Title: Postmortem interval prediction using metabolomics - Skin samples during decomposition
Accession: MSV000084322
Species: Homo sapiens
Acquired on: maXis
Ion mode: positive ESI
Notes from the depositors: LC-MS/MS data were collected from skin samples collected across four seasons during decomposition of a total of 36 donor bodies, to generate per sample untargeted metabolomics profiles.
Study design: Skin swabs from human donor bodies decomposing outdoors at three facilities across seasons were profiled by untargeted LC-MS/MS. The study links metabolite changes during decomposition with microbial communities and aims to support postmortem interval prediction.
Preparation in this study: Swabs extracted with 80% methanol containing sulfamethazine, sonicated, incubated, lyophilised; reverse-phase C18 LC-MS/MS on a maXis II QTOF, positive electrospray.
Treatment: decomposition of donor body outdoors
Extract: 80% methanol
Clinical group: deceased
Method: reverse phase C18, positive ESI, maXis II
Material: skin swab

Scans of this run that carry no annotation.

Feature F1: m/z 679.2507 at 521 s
high (above 40% of base peak): 365.1350. mid (10-40%): 337.1038; 338.1199; 366.1421; 677.4616; 677.5062. low (below 10%): 235.2335; 243.0924; 338.0797; 676.4419.

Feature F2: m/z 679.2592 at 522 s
high (above 40% of base peak): 337.1032; 365.1334. mid (10-40%): 243.1014; 338.1119; 365.0866; 366.1301; 676.4667; 677.3621; 677.4386; 677.5003.

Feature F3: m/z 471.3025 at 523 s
high (above 40% of base peak): 83.0847; 109.0879; 165.0882; 245.1475; 257.1931; 369.2796; 428.3634; 431.3819; 469.3345; 469.3796.

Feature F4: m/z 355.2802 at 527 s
high (above 40% of base peak): 355.2789. mid (10-40%): 172.1740; 251.2126; 353.2769; 353.3000. low (below 10%): 147.0194; 222.0415; 255.2016; 279.2376; 353.3683.

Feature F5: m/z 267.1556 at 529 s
high (above 40% of base peak): 267.1524. mid (10-40%): 249.1457. low (below 10%): 127.0993.

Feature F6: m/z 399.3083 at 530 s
high (above 40% of base peak): 399.3031. mid (10-40%): 96.0889; 137.0917; 141.0890; 232.1282; 255.2095; 281.2476; 321.3279; 380.3557; 397.2798.

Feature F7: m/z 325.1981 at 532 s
high (above 40% of base peak): 325.1970. mid (10-40%): 205.1942; 255.1936; 263.1975; 264.2020. low (below 10%): 254.7376; 309.1690; 309.2020.

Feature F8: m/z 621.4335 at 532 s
high (above 40% of base peak): 618.4421; 619.3818; 619.4477. mid (10-40%): 143.0894; 226.1379; 228.9645; 274.9146; 325.2243; 337.1120; 495.2701.

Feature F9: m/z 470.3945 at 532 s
high (above 40% of base peak): 411.3678; 429.3720; 430.3518. mid (10-40%): 166.1258; 168.1433; 214.1589; 215.1369; 245.2240; 455.3662; 468.4586.

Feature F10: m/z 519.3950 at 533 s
high (above 40% of base peak): 233.1175; 235.1297; 517.3796. mid (10-40%): 85.0277; 124.0882; 203.1372; 233.0792; 295.2115; 476.1956; 517.4346.

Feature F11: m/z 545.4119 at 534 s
high (above 40% of base peak): 261.1417; 545.4161. mid (10-40%): 262.1495. low (below 10%): 163.0797; 250.1132; 290.1856; 291.1417; 387.2298; 423.4139; 543.3955.

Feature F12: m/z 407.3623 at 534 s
high (above 40% of base peak): 407.3601. mid (10-40%): 97.0965; 163.1495; 203.1918; 217.1959; 221.1946; 231.1917; 255.2106; 351.3326; 405.1822.

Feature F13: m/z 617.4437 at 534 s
high (above 40% of base peak): 617.4440. mid (10-40%): 333.1304; 333.1698; 615.4194; 615.4854. low (below 10%): 94.0411; 237.1572; 322.2161; 428.3394; 575.8482.

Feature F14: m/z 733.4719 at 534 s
high (above 40% of base peak): 337.1037. mid (10-40%): 338.1068; 419.3143; 419.3517; 420.3269; 420.3467. low (below 10%): 731.4860; 731.5251; 731.5522; 733.4727.

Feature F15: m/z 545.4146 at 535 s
high (above 40% of base peak): 545.4178. mid (10-40%): 95.0831; 153.0999; 239.1447; 261.1457; 289.1577; 337.1046; 338.1165; 542.4150; 543.3846.

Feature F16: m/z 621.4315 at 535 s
high (above 40% of base peak): 619.4343; 621.4277. mid (10-40%): 207.1347; 227.1186; 233.1804; 247.2450; 283.2682; 600.4495; 618.3918; 618.4617.

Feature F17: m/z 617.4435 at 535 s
high (above 40% of base peak): 617.4344. mid (10-40%): 279.1323; 281.1618; 334.1665; 335.2123; 417.2538; 459.3152; 614.4630; 615.3995; 615.4481.

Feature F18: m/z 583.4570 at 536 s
high (above 40% of base peak): 423.3593; 583.4582. mid (10-40%): 163.1490; 171.1193; 210.1839; 281.1999; 295.2005; 411.2281; 424.3598; 580.5226.

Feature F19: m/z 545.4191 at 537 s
high (above 40% of base peak): 261.1469; 545.4174. mid (10-40%): 180.9274; 261.1198; 262.1467. low (below 10%): 168.1423; 195.0809; 240.1513; 543.0954; 543.4055.

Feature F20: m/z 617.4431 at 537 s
high (above 40% of base peak): 186.1126; 207.1779; 263.2318; 322.2406; 331.1453; 339.3153; 573.4408; 598.4915; 615.4235; 615.4770.

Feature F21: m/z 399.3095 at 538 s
high (above 40% of base peak): 399.3059. mid (10-40%): 97.0655; 142.0858; 255.1947; 257.0950; 273.2556; 309.3158; 339.0980; 397.3306; 397.3729.

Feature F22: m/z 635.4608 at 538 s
high (above 40% of base peak): 83.0575; 95.0854; 321.1507; 353.2330; 453.0378; 615.5026; 632.5023; 633.4003; 633.4399; 633.4805.

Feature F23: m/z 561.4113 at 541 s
high (above 40% of base peak): 559.3700. mid (10-40%): 152.0811; 187.1519; 189.1345; 275.1240; 277.2215; 291.2327; 308.2276; 309.2455; 559.2744.

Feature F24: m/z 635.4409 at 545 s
high (above 40% of base peak): 95.0777; 111.0770; 141.0983; 195.0952; 223.0786; 291.2274; 297.2274; 334.3055; 633.4409; 633.5136.

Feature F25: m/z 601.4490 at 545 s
high (above 40% of base peak): 317.1705; 601.4437. mid (10-40%): 318.1759; 319.1783; 599.4486. low (below 10%): 108.0893; 293.1926; 319.2211; 411.3492; 424.3597.

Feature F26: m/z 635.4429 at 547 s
high (above 40% of base peak): 635.4489. mid (10-40%): 169.1266; 199.1680; 243.2104; 277.2275; 295.1880; 360.1880; 363.2585; 423.3648; 633.4744.

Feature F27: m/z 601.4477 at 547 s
high (above 40% of base peak): 317.1722; 411.3553. mid (10-40%): 317.1049; 319.2281; 412.3597; 413.3587; 598.4673; 599.4102; 599.4565. low (below 10%): 321.2407.

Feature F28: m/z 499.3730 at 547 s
high (above 40% of base peak): 499.3708. mid (10-40%): 111.1116; 123.0786; 175.1105; 186.0747; 215.0910; 216.0673; 253.1415; 255.2359; 497.4142.

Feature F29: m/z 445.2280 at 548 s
high (above 40% of base peak): 287.1934; 443.3457. mid (10-40%): 133.1071; 185.1540; 203.1085; 259.0122; 259.0320; 315.0916; 391.2543; 443.2794.

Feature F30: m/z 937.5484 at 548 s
high (above 40% of base peak): 937.5592. mid (10-40%): 337.1062; 807.3965; 935.5398. low (below 10%): 577.2720; 661.4162; 751.3602; 825.4070; 934.6705; 935.6830.
